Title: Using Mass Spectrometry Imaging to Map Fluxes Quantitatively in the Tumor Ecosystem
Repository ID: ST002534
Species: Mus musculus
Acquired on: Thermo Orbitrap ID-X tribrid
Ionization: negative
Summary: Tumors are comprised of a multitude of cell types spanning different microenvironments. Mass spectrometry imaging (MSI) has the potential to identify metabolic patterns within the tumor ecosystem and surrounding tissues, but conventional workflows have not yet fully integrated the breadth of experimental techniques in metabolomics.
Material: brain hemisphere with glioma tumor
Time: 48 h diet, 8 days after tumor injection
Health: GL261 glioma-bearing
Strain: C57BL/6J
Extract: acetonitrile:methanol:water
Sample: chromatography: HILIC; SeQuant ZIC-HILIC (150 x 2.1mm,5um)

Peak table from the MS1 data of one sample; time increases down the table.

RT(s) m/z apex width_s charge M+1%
712 83.025 6.6e3 16 - -
712 173.495 5.3e3 35 - -
712 98.025 5.2e3 18 - -
712 125.900 4.8e3 20 - -
712 388.877 2.3e3 129 - -
712 394.872 2.0e3 170 - -
712 294.179 1.7e3 23 - -
714 107.934 3.6e3 65 - -
714 412.848 1.7e3 25 - -
715 175.960 7.0e3 37 - -
715 94.991 6.3e3 12 - -
715 96.977 5.6e3 53 - -
715 162.982 3.1e3 65 - -
715 806.829 1.5e3 94 - -
717 124.040 3.1e3 82 - -
719 89.024 1.5e4 8 - -
721 174.953 1.9e4 14 - -
721 86.975 1.7e4 191 - -
721 76.969 7.4e3 18 - -
721 93.000 5.9e3 18 - -
721 85.029 3.8e3 14 - -
721 97.041 2.5e3 33 - -
723 175.960 6.9e3 10 - -
723 87.009 6.5e3 18 - -
723 230.914 4.6e3 238 - -
723 75.009 3.6e3 14 - -
723 129.056 1.9e3 70 - -
725 95.980 6.4e3 8 - -
725 110.025 1.7e3 47 - -
727 75.962 4.3e3 8 - -
727 148.040 2.9e3 14 - -
729 89.024 1.6e4 8 - -
733 105.936 6.9e3 14 - -
733 666.856 1.8e3 66 - -
735 91.040 3.8e3 18 - -
735 111.020 2.1e3 72 - -
735 142.051 2.0e3 59 - -
737 90.971 8.3e3 53 - -
737 93.019 7.1e3 86 - -
737 134.047 5.8e3 29 - -
737 98.025 5.6e3 31 - -
737 158.950 5.0e3 41 - -
737 121.029 3.5e3 135 - -
739 95.980 8.1e3 18 - -
739 100.986 7.9e3 25 - -
739 350.914 5.3e3 14 - -
739 75.962 4.7e3 21 - -
739 125.900 4.4e3 39 - -
739 75.009 3.8e3 37 - -
739 116.035 2.2e3 27 - -
739 116.072 2.1e3 47 - -
741 116.928 2.3e4 8 - -
741 88.040 7.8e3 27 - -
741 99.926 4.0e3 8 - -
741 154.947 2.9e3 10 - -
743 175.960 7.9e3 39 - -
743 179.056 2.5e3 85 - -
743 94.030 1.5e3 104 - -
745 92.025 4.9e3 41 - -
745 99.020 4.1e3 29 - -
749 90.971 7.4e3 45 - -
749 83.025 6.0e3 35 - -
749 114.936 1.5e3 70 - -
751 94.990 6.4e3 39 - -
751 87.009 5.4e3 16 - -
751 157.123 5.4e3 12 - -
751 138.935 4.9e3 29 - -
751 178.051 4.5e3 49 - -
751 154.947 2.3e3 8 - -
753 95.980 7.9e3 10 - -
753 176.961 7.5e3 21 - -
753 134.047 5.6e3 35 - -
753 135.045 2.4e3 84 - -
755 116.928 2.5e4 6 - -
755 100.986 7.3e3 14 - -
755 99.926 3.7e3 10 - -
755 117.929 2.3e3 12 - -
755 199.170 1.6e3 59 - -
757 173.494 4.8e3 31 - -
757 117.019 2.6e3 74 - -
758 75.962 4.2e3 8 - -
758 410.859 1.5e3 84 - -
760 92.022 9.1e3 72 - -
760 105.936 8.2e3 56 - -
760 176.961 7.6e3 29 - -
760 133.014 5.8e3 16 - -
760 130.087 3.2e3 12 - -
760 74.025 2.9e3 45 - -
760 142.051 2.1e3 58 - -
760 227.202 1.9e3 31 - -
762 234.936 1.4e4 84 - -
762 374.879 7.5e3 74 - -
762 157.123 5.9e3 31 - -
762 350.914 5.6e3 16 - -
762 99.020 3.4e3 10 - -
762 594.794 3.2e3 107 - -
762 396.860 2.1e3 55 - -
762 78.967 1.7e3 31 - -
762 410.850 1.6e3 67 - -
764 414.859 9.7e3 217 - -
764 95.980 8.3e3 56 - -
764 570.848 8.2e3 33 - -
764 166.054 7.7e3 78 - -
764 144.975 6.6e3 94 - -
764 125.900 4.8e3 31 - -
764 138.935 4.3e3 27 - -
764 436.841 3.9e3 35 - -
764 121.041 3.6e3 89 - -
764 97.041 2.8e3 33 - -
764 390.878 1.9e3 33 - -
764 77.970 1.8e3 70 - -
766 123.902 1.2e4 148 - -
766 256.906 5.9e3 203 - -
766 83.025 5.6e3 14 - -
766 107.934 3.6e3 33 - -
766 148.040 3.6e3 39 - -
766 96.970 3.5e3 16 - -
766 87.003 2.1e3 14 - -
766 127.897 2.0e3 59 - -
766 559.857 1.7e3 12 - -
766 352.893 1.6e3 49 - -
768 125.899 3.4e3 33 - -
768 94.001 2.0e3 39 - -
768 372.867 1.5e3 18 - -
770 234.920 6.4e3 35 - -
770 110.025 2.0e3 27 - -
770 91.030 1.5e3 35 - -
770 255.229 1.5e3 20 - -
772 88.040 7.5e3 54 - -
772 158.950 4.2e3 18 - -
772 87.045 2.2e3 65 - -
772 284.268 2.0e3 63 - -
772 95.025 1.7e3 100 - -
772 614.811 1.4e3 18 - -
772 239.140 1.4e3 26 - -
774 89.023 1.0e4 23 - -
774 87.009 5.5e3 46 - -
776 592.831 5.8e3 18 - -
776 94.991 5.5e3 58 - -
776 98.025 5.2e3 10 - -
776 99.020 3.9e3 36 - -
778 394.885 1.6e4 37 - -
778 83.025 6.2e3 31 - -
778 188.939 4.8e3 10 - -
778 278.887 3.2e3 35 - -
778 614.813 2.3e3 8 - -
778 636.792 2.0e3 10 - -
778 116.035 2.0e3 64 - -
778 101.061 1.6e3 111 - -
778 109.041 1.6e3 69 - -
780 416.867 1.5e4 12 - -
780 103.038 7.5e3 14 - -
780 102.056 3.1e3 22 - -
780 516.826 2.9e3 10 - -
780 494.843 2.5e3 14 - -
780 318.880 2.1e3 8 - -
780 131.998 1.9e3 82 - -
782 116.928 9.5e3 20 - -
782 438.848 6.6e3 12 - -
782 460.831 4.5e3 10 - -
784 184.968 1.1e4 8 - -
784 84.991 6.4e3 8 - -
784 346.867 4.8e3 10 - -
786 100.985 1.8e4 6 - -
786 536.814 7.4e3 22 - -
786 399.849 6.5e3 12 - -
786 150.962 6.0e3 8 - -
786 505.814 4.2e3 10 - -
786 558.795 2.5e3 20 - -
788 144.973 1.6e4 8 - -
788 373.867 1.2e4 22 - -
788 393.864 1.2e4 22 - -
788 140.978 1.1e4 8 - -
788 182.988 8.1e3 8 - -
788 204.970 7.7e3 8 - -
788 479.832 6.7e3 22 - -
790 96.988 1.4e4 10 - -
790 190.955 1.1e4 9 - -
790 340.881 7.8e3 22 - -
790 320.886 6.7e3 24 - -
790 157.123 5.2e3 52 - -
790 521.823 5.1e3 19 - -
790 287.899 3.3e3 22 - -
790 585.795 2.8e3 18 - -
790 198.943 2.3e3 28 - -
790 129.056 2.1e3 50 - -
790 96.009 2.1e3 72 - -
790 86.025 1.5e3 37 - -
790 157.087 1.4e3 139 - -
792 294.898 1.0e4 9 - -
792 718.763 4.0e3 15 - -
792 278.900 3.0e3 22 - -
794 218.921 1.4e4 28 - -
794 142.996 8.6e3 17 - -
794 75.009 4.1e3 13 - -
794 270.929 3.4e3 13 - -
794 171.139 2.2e3 27 - -
794 138.015 2.2e3 15 - -
794 105.044 2.1e3 28 - -
795 99.006 2.9e4 20 - -
795 163.994 1.3e4 17 - -
795 203.987 1.2e4 11 - -
795 228.927 1.2e4 18 - -
795 98.022 7.0e3 20 - -
795 334.886 6.2e3 9 - -
795 268.918 4.5e3 17 - -
795 526.829 2.7e3 9 - -
795 143.108 2.1e3 13 - -
795 142.012 1.7e3 20 - -
797 294.899 2.3e4 11 - -
797 334.890 2.3e4 15 - -
797 268.920 2.1e4 11 - -
797 400.860 1.2e4 11 - -
797 272.917 6.8e3 9 - -
797 128.980 6.4e3 16 - -
797 309.951 6.1e3 15 - -
797 334.888 5.6e3 22 - -
797 400.856 5.3e3 17 - -
797 482.871 5.0e3 17 - -
797 258.909 4.8e3 20 - -
797 146.980 4.8e3 20 - -
797 99.005 4.5e3 18 - -
797 468.841 4.5e3 18 - -
797 559.814 4.0e3 17 - -
797 100.002 3.9e3 13 - -
797 665.780 3.4e3 15 - -
797 388.888 3.1e3 11 - -
797 286.908 3.0e3 20 - -
799 84.991 2.9e4 20 - -
799 256.927 2.8e4 13 - -
799 236.931 2.7e4 24 - -
799 324.885 2.1e4 24 - -
799 310.935 2.1e4 15 - -
799 612.797 2.0e4 17 - -
799 364.877 1.8e4 24 - -
799 484.851 1.8e4 15 - -
799 298.906 1.7e4 24 - -
799 430.849 1.6e4 22 - -
799 250.940 1.5e4 15 - -
799 356.904 1.5e4 15 - -
799 376.907 1.5e4 15 - -
799 296.919 1.4e4 15 - -
799 269.959 1.3e4 15 - -
799 280.921 1.3e4 22 - -
799 546.826 1.2e4 17 - -
799 138.999 1.1e4 15 - -
799 168.973 1.1e4 17 - -
799 426.849 1.0e4 22 - -
799 362.891 9.7e3 13 - -
799 416.899 9.2e3 15 - -
799 182.005 8.7e3 15 - -
799 278.942 8.3e3 20 - -
799 314.900 8.0e3 17 - -
799 181.009 7.9e3 15 - -
799 171.960 7.8e3 15 - -
799 470.842 7.6e3 24 - -
799 312.914 7.6e3 13 - -
799 244.963 6.8e3 15 - -
799 230.948 6.7e3 15 - -
799 402.884 6.4e3 13 - -
799 134.047 5.6e3 40 - -
799 368.383 5.6e3 17 2 49
799 446.846 5.2e3 20 - -
799 389.877 4.8e3 11 - -
799 99.043 4.8e3 18 - -
799 453.850 4.8e3 15 - -
799 378.886 4.5e3 15 - -
799 348.387 4.0e3 18 - -
799 401.370 4.0e3 15 - -
799 74.991 3.8e3 16 - -
799 75.962 3.5e3 37 - -
799 242.944 3.4e3 24 - -
799 152.978 3.4e3 9 - -
799 277.925 3.3e3 15 - -
799 685.775 3.2e3 13 - -
799 222.915 3.0e3 20 - -
799 262.908 2.9e3 18 - -
799 579.809 2.8e3 17 - -
799 654.787 2.8e3 13 - -
799 362.876 2.7e3 18 - -
799 134.973 2.4e3 18 - -
799 627.786 1.7e3 17 - -
801 173.495 1.1e4 26 - -
801 824.728 8.3e3 17 - -
801 302.903 7.3e3 24 - -
801 256.918 6.8e3 30 - -
801 264.926 5.8e3 20 - -
801 440.886 5.8e3 15 - -
801 160.949 4.7e3 11 - -
801 93.019 4.4e3 7 - -
801 143.033 3.5e3 20 - -
801 124.983 3.4e3 16 - -
801 178.928 2.9e3 26 - -
801 127.001 2.5e3 16 - -
801 468.855 2.2e3 13 - -
801 124.972 2.2e3 15 - -
801 309.894 1.7e3 20 - -
803 173.496 1.2e4 11 - -
803 194.906 1.2e4 6 - -
803 182.931 8.8e3 9 - -
803 294.896 5.2e3 17 - -
803 172.958 4.4e3 24 - -
803 154.947 3.7e3 24 - -
804 204.913 1.9e4 9 - -
804 375.869 3.9e3 7 - -
806 416.842 1.4e4 8 - -
806 178.934 9.2e3 6 - -
806 355.872 6.3e3 7 - -
806 408.855 5.4e3 7 - -
806 456.834 4.1e3 9 - -
806 522.807 3.2e3 9 - -
806 500.825 1.8e3 8 - -
808 310.878 2.3e4 10 - -
808 350.870 1.6e4 11 - -
808 162.947 7.2e3 6 - -
808 94.993 6.0e3 40 - -
808 288.896 4.8e3 12 - -
808 206.911 3.7e3 10 - -
808 284.898 3.7e3 10 - -
808 446.823 3.3e3 8 - -
808 266.914 3.2e3 10 - -
808 246.904 2.7e3 9 - -
808 340.859 2.6e3 10 - -
808 372.902 2.0e3 15 - -
810 326.851 1.5e4 8 - -
810 198.905 1.2e4 8 - -
810 180.952 1.0e4 14 - -
810 126.905 1.0e4 13 - -
810 274.887 9.4e3 10 - -
810 366.844 8.9e3 8 - -
810 88.040 6.3e3 14 - -
810 100.965 6.2e3 6 - -
810 448.790 5.7e3 6 - -
810 166.936 5.3e3 14 - -
810 234.895 5.0e3 10 - -
810 296.895 3.7e3 10 - -
810 262.878 3.2e3 8 - -
810 121.041 3.1e3 8 - -
810 252.905 2.3e3 12 - -
810 294.916 1.4e3 10 - -
812 260.880 2.4e4 10 - -
812 114.980 1.7e4 14 - -
812 158.970 1.2e4 8 - -
812 342.825 1.2e4 10 - -
812 128.035 1.0e4 14 - -
812 144.954 9.6e3 8 - -
812 123.902 9.4e3 30 - -
812 92.022 7.6e3 15 - -
812 290.861 7.5e3 26 - -
812 222.885 7.3e3 16 - -
812 382.818 6.3e3 8 - -
812 83.025 4.8e3 19 - -
812 244.932 4.2e3 10 - -
812 464.763 4.1e3 6 - -
812 304.870 3.4e3 8 - -
812 116.957 3.3e3 10 - -
812 125.900 3.1e3 38 - -
812 356.832 2.9e3 8 - -
812 344.823 2.5e3 6 - -
812 200.942 2.3e3 10 - -
812 140.940 2.0e3 12 - -
812 442.782 1.9e3 8 - -
812 404.825 1.8e3 6 - -
814 276.854 2.2e4 16 - -
814 154.915 1.1e4 6 - -
814 194.908 8.4e3 16 - -
814 320.843 5.7e3 14 - -
814 282.888 4.2e3 14 - -
814 398.792 3.6e3 12 - -
814 278.852 3.5e3 20 - -
814 220.884 2.4e3 18 - -
814 160.955 1.7e3 14 - -
814 494.745 1.6e3 20 - -
816 91.021 2.6e4 10 - -
816 182.929 3.9e3 12 - -
816 74.968 3.4e3 12 - -
816 156.913 2.0e3 8 - -
818 260.906 2.2e4 14 - -
818 292.828 1.6e4 14 - -
818 154.915 1.5e4 10 - -
818 144.954 1.2e4 10 - -
818 200.903 9.2e3 14 - -
818 336.817 9.1e3 14 - -
818 196.926 7.1e3 12 - -
818 374.773 6.8e3 12 - -
818 210.882 5.4e3 14 - -
818 294.826 4.3e3 14 - -
818 350.825 4.0e3 14 - -
818 182.910 3.9e3 14 - -
818 298.862 3.0e3 16 - -
818 338.815 2.9e3 12 - -
818 458.756 2.8e3 12 - -
818 262.904 2.7e3 14 - -
818 258.926 2.3e3 12 - -
818 414.766 2.2e3 16 - -
818 438.771 2.2e3 10 - -
818 308.833 2.2e3 16 - -
818 496.712 2.0e3 12 - -
818 376.771 2.0e3 12 - -
818 252.867 1.9e3 14 - -
